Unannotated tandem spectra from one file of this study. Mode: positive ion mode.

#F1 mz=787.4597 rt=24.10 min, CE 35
mass/charge	abundance
701.321	83
716.417	76
727.502	89
769.560	100

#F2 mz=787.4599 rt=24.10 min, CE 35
mass/charge	abundance
701.278	1
701.334	1
787.451	100

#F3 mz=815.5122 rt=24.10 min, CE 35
mass/charge	abundance
815.416	100

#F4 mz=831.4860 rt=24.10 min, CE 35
mass/charge	abundance
745.346	100

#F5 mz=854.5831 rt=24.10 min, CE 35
mass/charge	abundance
247.196	2
247.212	3
265.171	2
273.228	2
291.219	12
291.240	24
299.193	3
309.177	3
309.200	4
317.257	4
335.243	5
335.268	11
343.223	4
353.201	3
353.228	5
397.224	3
397.257	5
441.286	3
485.312	3
529.343	3
573.368	3
617.452	3
705.513	3
711.372	8
711.451	11
749.459	3
749.544	5
793.477	6
793.573	8
837.432	8
837.501	100
838.504	23
838.606	32

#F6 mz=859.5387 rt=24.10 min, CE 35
mass/charge	abundance
283.003	33
577.524	57
773.424	100

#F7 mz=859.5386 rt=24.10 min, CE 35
mass/charge	abundance
773.383	100

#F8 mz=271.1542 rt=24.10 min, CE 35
mass/charge	abundance
77.038	7
85.103	5
87.044	5
90.065	6
91.056	11
93.072	21
95.051	15
119.051	6
122.071	31
133.078	13
133.092	85
134.092	10
147.084	34
149.100	8
158.158	27
163.079	5
163.116	11
166.099	58
177.117	100
178.120	6
183.096	74
183.107	80
210.114	23
210.127	26
222.073	13
222.087	11
227.120	67
227.135	67
228.137	5
229.081	39
229.095	41
236.088	33
236.104	34
243.096	16
243.111	15
250.104	6

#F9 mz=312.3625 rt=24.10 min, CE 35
mass/charge	abundance
189.987	80
253.179	64
277.164	84
294.083	71
295.174	100

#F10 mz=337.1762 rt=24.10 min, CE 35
mass/charge	abundance
134.096	4
149.096	4
151.096	9
161.046	5
192.110	4
209.117	19
210.121	33
217.105	9
225.042	5
227.084	5
247.206	33
248.209	100
249.212	11
263.237	5
274.106	14
275.104	7
288.119	13
291.232	14
293.068	12
295.068	15
295.127	39
295.880	20
302.135	32
309.143	23
309.221	9
309.260	5
313.856	6
313.890	8
313.906	12
316.151	8
319.243	14
319.263	6
319.284	5
323.158	5
331.916	31
332.917	8

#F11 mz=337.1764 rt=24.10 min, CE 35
mass/charge	abundance
134.096	6
151.096	10
163.112	6
164.115	6
205.072	8
209.117	25
210.120	29
217.105	8
241.111	7
245.226	7
247.206	38
248.209	100
249.042	7
249.212	14
251.042	8
267.199	8
274.106	25
275.105	6
288.120	12
291.232	16
293.068	18
295.068	19
295.127	54
295.881	30
302.135	47
309.143	32
309.221	15
309.259	7
313.908	22
314.907	5
315.163	7
316.150	7
319.243	20
319.284	7
322.657	14
331.916	32

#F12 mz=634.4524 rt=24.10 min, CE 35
mass/charge	abundance
291.219	5
291.240	9
335.243	4
335.268	8
491.259	7
491.305	10
529.344	2
529.396	4
573.367	3
573.425	4
617.390	100
618.458	8

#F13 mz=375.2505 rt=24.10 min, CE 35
mass/charge	abundance
127.038	2
171.081	2
185.097	2
248.092	2
248.108	5
249.116	100
250.103	3
250.120	7
289.149	2
296.135	2
304.173	2

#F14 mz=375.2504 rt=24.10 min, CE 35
mass/charge	abundance
127.038	4
171.081	3
185.087	2
185.097	5
248.092	5
248.108	11
249.100	100
250.103	7
250.120	14
289.149	5
290.155	2
296.114	3
296.134	5
304.152	3
304.173	5
318.190	4
331.158	2
331.183	3

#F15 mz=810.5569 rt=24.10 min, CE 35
mass/charge	abundance
247.195	2
247.212	5
265.171	2
273.228	2
279.166	2
291.219	12
291.240	24
292.243	2
299.194	3
309.200	4
317.257	4
335.243	6
335.268	11
343.222	2
353.201	3
353.228	5
397.257	4
441.285	3
630.647	2
667.350	8
667.422	11
705.435	3
705.514	5
749.457	6
749.543	8
793.415	8
793.478	100
794.482	20
794.576	28

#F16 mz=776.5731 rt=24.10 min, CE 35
mass/charge	abundance
309.191	3
353.217	3
397.243	3
503.306	4
547.332	7
591.358	100
592.362	16
759.546	2

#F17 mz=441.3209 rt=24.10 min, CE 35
mass/charge	abundance
165.055	4
209.078	5
315.120	100
316.090	10

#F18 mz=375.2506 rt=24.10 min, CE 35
mass/charge	abundance
111.042	2
127.037	5
155.068	4
157.062	2
171.078	3
199.094	8
215.089	4
248.102	5
249.110	100
250.113	7
271.152	3
287.147	8
289.141	2
290.149	4
296.126	12
303.141	2
304.164	3
331.173	71
332.176	7

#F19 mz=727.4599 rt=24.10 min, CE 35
mass/charge	abundance
271.159	14
287.155	21
315.187	10
331.183	14
375.181	16
375.212	27
435.236	12
463.227	36
463.270	58
479.221	14
479.265	22
507.250	10
507.298	16
601.284	23
601.347	33
641.313	20
641.381	100
655.327	21
655.397	32

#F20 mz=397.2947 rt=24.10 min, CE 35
mass/charge	abundance
165.094	3
271.161	100
272.146	4
272.165	9
291.240	3

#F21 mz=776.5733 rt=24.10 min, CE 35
mass/charge	abundance
265.164	2
309.191	3
353.217	4
392.292	3
397.243	3
478.329	3
502.329	2
503.306	4
547.332	6
591.358	100
592.362	16
649.422	3
651.530	8
651.589	4
652.536	15
652.599	72
653.542	3
653.603	14
759.546	2

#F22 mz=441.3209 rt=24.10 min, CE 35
mass/charge	abundance
271.161	2
315.190	100
335.269	2
397.309	2

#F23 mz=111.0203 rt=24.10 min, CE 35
mass/charge	abundance
69.071	2
69.993	3
79.000	15
83.050	2
88.005	13
91.009	4
97.011	3
99.015	2
100.015	46
109.021	7
111.021	100

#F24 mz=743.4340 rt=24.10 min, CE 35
mass/charge	abundance
479.244	9
617.391	6
617.454	15
657.285	71
657.356	100
658.358	8

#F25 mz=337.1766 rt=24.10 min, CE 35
mass/charge	abundance
134.096	6
151.096	12
161.046	7
182.059	3
183.059	6
209.117	18
210.121	28
241.111	4
245.226	3
247.206	35
248.209	100
249.042	4
249.212	13
251.042	9
274.106	18
288.120	12
291.232	15
293.068	18
295.069	19
295.128	49
295.880	25
302.135	44
309.143	27
309.222	3
313.857	10
313.891	8
313.907	13
315.163	6
316.150	6
319.193	4
319.244	15
319.263	5
319.284	8
322.657	12
331.916	30
332.917	8

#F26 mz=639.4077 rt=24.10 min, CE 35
mass/charge	abundance
199.098	24
213.114	8
215.094	14
227.131	13
243.110	7
243.126	30
257.142	11
259.122	5
271.140	21
271.159	44
273.137	6
287.134	35
287.155	65
301.170	7
303.150	14
315.164	5
315.187	16
331.157	13
331.183	22
347.151	9
347.178	22
375.181	57
375.212	64
391.175	24
391.207	41
419.204	30
419.240	51
513.239	65
513.289	100
553.267	98
553.322	95
554.329	7
567.282	27
567.339	51
621.401	5
621.467	13

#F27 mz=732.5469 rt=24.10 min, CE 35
mass/charge	abundance
309.191	3
353.217	3
459.280	4
503.306	6
547.332	100
548.335	13
715.520	3

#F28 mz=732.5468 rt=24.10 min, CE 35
mass/charge	abundance
309.191	3
353.217	3
459.280	4
503.306	6
547.332	100
548.335	13
715.519	5

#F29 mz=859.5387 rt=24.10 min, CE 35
mass/charge	abundance
859.483	100

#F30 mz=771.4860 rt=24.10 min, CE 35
mass/charge	abundance
771.450	100

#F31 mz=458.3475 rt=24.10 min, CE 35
mass/charge	abundance
441.271	100
442.223	28

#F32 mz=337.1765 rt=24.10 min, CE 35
mass/charge	abundance
134.096	6
151.096	12
161.046	6
163.112	3
183.059	3
209.117	19
210.120	31
217.104	4
227.085	3
241.111	4
247.206	33
248.209	100
249.212	14
251.042	9
274.106	20
288.120	11
291.232	14
293.069	12
295.068	16
295.127	48
295.881	24
302.135	40
309.143	28
309.260	4
313.856	5
313.891	5
313.906	11
315.163	6
316.151	8
319.193	5
319.243	15
319.263	3
319.284	6
322.657	10
331.916	23
332.917	6

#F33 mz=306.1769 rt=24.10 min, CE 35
mass/charge	abundance
121.065	13
135.080	5
139.051	4
147.080	4
149.096	5
152.059	8
160.057	3
161.065	14
163.112	4
174.072	22
180.102	8
182.070	3
183.078	46
189.044	7
196.086	69
197.083	4
204.091	5
207.054	4
211.099	6
218.106	4
233.070	28
243.107	29
247.206	8
251.080	5
259.085	9
260.889	16
262.151	13
263.122	4
265.866	3
265.889	7
277.096	33
283.030	4
283.877	13
283.900	6
284.164	100
285.167	5

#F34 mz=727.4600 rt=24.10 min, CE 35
mass/charge	abundance
641.294	100

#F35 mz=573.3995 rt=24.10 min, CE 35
mass/charge	abundance
165.094	5
191.110	6
193.126	4
209.122	10
221.143	7
235.123	6
235.139	14
247.212	9
255.148	6
255.165	12
265.172	6
273.229	8
279.167	7
289.261	7
291.219	11
291.240	19
292.223	9
292.243	16
309.200	4
315.166	5
315.190	8
317.233	6
317.257	11
323.195	5
336.272	6
359.190	8
359.218	20
403.213	10
403.247	24
447.276	100
447.307	6
448.279	18
454.310	7
485.321	12
486.370	5
530.400	6

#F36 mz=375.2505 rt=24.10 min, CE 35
mass/charge	abundance
127.038	33
155.070	13
157.065	3
171.081	47
178.229	8
185.097	24
187.076	3
246.128	4
248.092	30
248.108	65
250.103	46
250.120	100
289.129	21
289.150	37
290.156	21
296.113	6
296.134	39
304.151	27
304.173	50
318.189	19
331.183	35

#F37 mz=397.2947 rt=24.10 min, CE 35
mass/charge	abundance
121.066	2
165.094	7
209.122	3
271.143	100
272.146	5
272.165	4
291.220	2
291.240	4

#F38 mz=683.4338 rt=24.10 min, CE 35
mass/charge	abundance
683.396	100

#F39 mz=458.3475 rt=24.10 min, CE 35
mass/charge	abundance
315.143	3
441.256	100
442.202	8
442.215	8

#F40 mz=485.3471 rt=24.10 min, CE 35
mass/charge	abundance
177.116	3
209.122	6
271.162	5
291.220	7
292.244	3
315.190	6
335.269	6
359.219	100
359.241	5
360.222	14
